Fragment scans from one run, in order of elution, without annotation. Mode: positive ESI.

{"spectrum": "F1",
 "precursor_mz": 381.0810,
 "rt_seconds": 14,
 "data": [[381.0814, 1.000], [285.0949, 0.064], [212.8506, 0.042], [203.0548, 0.213], [201.9337, 0.079], [164.9314, 0.078], [154.0672, 0.053], [112.8971, 0.137]]}

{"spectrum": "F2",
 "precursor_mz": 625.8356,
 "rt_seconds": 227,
 "data": [[624.0369, 0.198], [623.0318, 1.000], [622.0289, 0.523], [559.0224, 0.029], [558.0154, 0.057], [542.0027, 0.014], [541.0093, 0.086], [540.0052, 0.088], [478.9923, 0.026], [477.9883, 0.047], [476.9965, 0.017], [475.9911, 0.031], [456.9963, 0.013], [455.9859, 0.024], [415.9753, 0.017], [413.9732, 0.024], [393.9725, 0.034], [351.9578, 0.020], [331.9586, 0.014], [329.9572, 0.010], [269.9370, 0.012], [169.1327, 0.010], [155.0807, 0.030], [129.1030, 0.011], [127.0876, 0.024]]}

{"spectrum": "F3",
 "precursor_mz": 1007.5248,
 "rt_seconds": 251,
 "data": [[994.5107, 0.164], [940.4834, 0.261], [939.9837, 0.314], [939.4806, 0.277], [904.4628, 0.223], [903.9624, 0.219], [819.4223, 0.227], [818.9246, 0.182], [768.8987, 0.170], [768.4010, 0.173], [751.4031, 0.152], [718.8685, 0.182], [705.3759, 0.407], [655.3304, 0.193], [559.2792, 0.201], [558.2792, 1.000], [540.2679, 0.262], [478.2530, 0.342], [471.2448, 0.534], [453.2342, 0.218], [437.2412, 0.233], [377.2003, 0.264], [342.2037, 0.410], [330.1661, 0.229], [329.1823, 0.218], [324.1948, 0.156], [324.1554, 0.162], [290.1695, 0.186], [272.1263, 0.158], [243.1342, 0.252], [229.1185, 0.720], [228.1343, 0.222], [201.1232, 0.293], [189.1236, 0.240], [173.0929, 0.184], [171.0755, 0.146]]}

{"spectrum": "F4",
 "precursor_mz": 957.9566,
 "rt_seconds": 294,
 "data": [[957.9508, 1.000], [946.0788, 0.044], [885.9088, 0.049], [885.4129, 0.091], [884.9273, 0.075], [871.4261, 0.088], [870.9082, 0.053], [822.3712, 0.052], [807.3727, 0.065], [789.4074, 0.044], [781.9901, 0.060], [779.8848, 0.044], [694.2951, 0.055], [622.0278, 0.051], [548.2187, 0.044], [432.2072, 0.056], [353.2184, 0.047], [298.1426, 0.044], [229.1174, 0.071], [216.1012, 0.044], [186.0814, 0.046], [169.1352, 0.064], [147.0712, 0.048], [129.1044, 0.080], [120.0804, 0.064], [86.0951, 0.064]]}

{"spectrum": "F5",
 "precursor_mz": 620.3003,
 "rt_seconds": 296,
 "data": [[559.0198, 0.046], [558.0143, 0.339], [541.0076, 0.096], [540.0057, 1.000], [494.0003, 0.024], [478.9892, 0.038], [477.9879, 0.348], [475.9943, 0.204], [457.9831, 0.047], [455.9881, 0.173], [416.9605, 0.022], [415.9737, 0.142], [413.9773, 0.130], [395.9644, 0.042], [393.9695, 0.183], [391.9709, 0.025], [373.9671, 0.022], [371.9667, 0.022], [354.9412, 0.019], [353.9561, 0.056], [351.9589, 0.076], [349.9641, 0.032], [336.9482, 0.019], [331.9528, 0.076], [329.9601, 0.027], [311.9469, 0.023], [309.9516, 0.019], [291.9367, 0.039], [290.9265, 0.024], [289.9421, 0.035], [287.9484, 0.022], [274.9316, 0.022], [269.9361, 0.029], [247.9326, 0.021], [245.9358, 0.022], [125.9896, 0.023]]}

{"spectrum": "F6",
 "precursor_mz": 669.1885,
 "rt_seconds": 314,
 "data": [[642.3516, 0.044], [641.3620, 0.072], [640.3428, 0.192], [623.0338, 0.215], [622.0273, 1.000], [612.3524, 0.056], [569.3076, 0.097], [540.0135, 0.069], [457.2319, 0.072], [456.2274, 0.115], [428.2378, 0.051], [393.2560, 0.069], [369.1960, 0.089], [359.1671, 0.040], [337.1148, 0.041], [325.1899, 0.188], [324.2262, 0.040], [297.1939, 0.058], [296.1994, 0.045], [272.1604, 0.104], [228.1335, 0.056], [227.1220, 0.044], [226.1198, 0.285], [217.1380, 0.059], [211.1414, 0.071], [201.1231, 0.132], [198.1208, 0.041], [183.1501, 0.096], [173.1288, 0.130], [169.0958, 0.042], [157.1334, 0.045], [129.0975, 0.135], [115.0873, 0.044], [86.0967, 0.100], [70.0649, 0.049]]}

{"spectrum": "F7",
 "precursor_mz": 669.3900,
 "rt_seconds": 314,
 "data": [[641.3463, 0.065], [640.3498, 0.156], [623.0300, 0.156], [622.0272, 1.000], [613.3573, 0.037], [570.3070, 0.050], [569.3107, 0.079], [540.0015, 0.036], [457.2304, 0.050], [456.2250, 0.127], [425.7566, 0.046], [413.2278, 0.049], [326.1892, 0.058], [325.1855, 0.392], [296.1934, 0.054], [272.1590, 0.112], [231.1179, 0.040], [228.1358, 0.037], [226.1187, 0.258], [217.1395, 0.059], [217.0820, 0.041], [211.1452, 0.093], [201.1240, 0.122], [200.1374, 0.044], [198.1234, 0.103], [186.1271, 0.036], [185.1655, 0.037], [185.1239, 0.051], [183.1514, 0.150], [181.0955, 0.037], [173.1290, 0.227], [129.1017, 0.138], [120.0650, 0.037], [104.0517, 0.062], [86.0974, 0.167], [70.0659, 0.101]]}

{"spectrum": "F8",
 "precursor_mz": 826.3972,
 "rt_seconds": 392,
 "data": [[826.3987, 0.103], [808.3887, 0.037], [790.3764, 0.056], [629.3256, 0.044], [628.3219, 0.108], [628.2599, 0.027], [611.3238, 0.104], [610.3176, 0.138], [592.3091, 0.042], [582.3032, 0.061], [581.3085, 0.299], [581.2029, 0.030], [580.3035, 1.000], [580.1827, 0.027], [563.2966, 0.059], [562.2889, 0.195], [502.2918, 0.065], [484.2824, 0.030], [368.1573, 0.037], [362.2777, 0.179], [361.2735, 0.581], [295.0689, 0.029], [294.0766, 0.058], [220.0376, 0.082], [206.0997, 0.045], [188.0943, 0.087], [153.0733, 0.033], [152.0701, 0.171], [140.0717, 0.075], [122.0606, 0.057]]}

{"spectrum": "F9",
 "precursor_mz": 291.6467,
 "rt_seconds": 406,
 "data": [[258.0392, 0.051], [240.1008, 0.335], [229.0739, 0.101], [228.9784, 0.091], [216.9784, 0.320], [210.9664, 0.052], [198.9677, 0.281], [193.0500, 0.052], [192.9577, 0.056], [190.9589, 0.096], [185.0742, 0.094], [184.0733, 1.000], [181.0546, 0.058], [181.0251, 0.171], [180.9568, 0.241], [172.9515, 0.110], [166.0620, 0.057], [162.9461, 0.168], [154.9407, 0.164], [149.0142, 0.051], [148.0029, 0.049], [141.0199, 0.068], [139.0300, 0.081], [136.9301, 0.196], [131.0011, 0.113], [124.9996, 0.456], [118.9214, 0.086], [112.9899, 0.096], [110.9963, 0.045], [105.0715, 0.057], [104.1067, 0.407], [95.0849, 0.046], [91.0558, 0.053], [86.0974, 0.156]]}

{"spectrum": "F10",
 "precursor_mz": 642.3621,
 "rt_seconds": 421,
 "data": [[642.3591, 0.066], [624.3511, 0.036], [608.3368, 0.052], [606.3410, 0.089], [588.3337, 0.052], [560.3360, 0.029], [559.3265, 0.138], [559.2731, 0.033], [558.3187, 0.366], [541.3152, 0.040], [540.3076, 0.113], [480.3089, 0.022], [388.2934, 0.039], [387.2897, 0.210], [369.2065, 0.021], [342.0916, 0.022], [340.2935, 0.257], [339.2899, 1.000], [294.0748, 0.074], [276.0637, 0.031], [222.0533, 0.022], [220.0368, 0.077], [207.1039, 0.024], [206.1028, 0.088], [189.0956, 0.028], [188.0903, 0.370], [170.0802, 0.033], [168.1025, 0.022], [153.0754, 0.026], [152.0712, 0.103], [142.0858, 0.072], [140.0702, 0.075], [134.0592, 0.031], [124.0744, 0.047], [122.0598, 0.048], [104.1068, 0.021]]}

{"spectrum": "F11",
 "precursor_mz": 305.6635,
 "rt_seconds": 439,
 "data": [[258.0414, 0.098], [254.9957, 0.096], [240.0952, 0.107], [240.0294, 0.073], [228.9765, 0.175], [216.9762, 0.174], [210.9693, 0.095], [198.9671, 0.210], [190.9617, 0.148], [184.0734, 1.000], [180.9577, 0.232], [172.9514, 0.119], [162.9439, 0.121], [158.0382, 0.068], [154.9428, 0.164], [149.0118, 0.072], [139.0313, 0.114], [136.9314, 0.191], [131.0014, 0.105], [128.9858, 0.074], [124.9983, 0.212], [118.9211, 0.091], [112.9906, 0.119], [105.0714, 0.073], [104.1070, 0.446]]}

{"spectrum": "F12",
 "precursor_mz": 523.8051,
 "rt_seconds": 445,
 "data": [[504.3463, 0.085], [341.3028, 0.208], [339.2895, 0.041], [258.1085, 0.055], [225.1284, 0.034], [185.0782, 0.046], [184.0734, 1.000], [184.0309, 0.028], [133.0867, 0.055], [105.0690, 0.254], [104.1075, 0.204], [89.0597, 0.028], [86.0963, 0.044]]}

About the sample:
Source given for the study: food metagenome
Instrument: maXis
Material: Meat_sticks_baby_food_NS_as_to_type_of_meat
Method: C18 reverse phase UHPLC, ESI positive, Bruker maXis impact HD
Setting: solid material, frozen
Extract: ethanol-water (19:1)
Project: GFOP - Food - Beverage - Data set 1
Tags: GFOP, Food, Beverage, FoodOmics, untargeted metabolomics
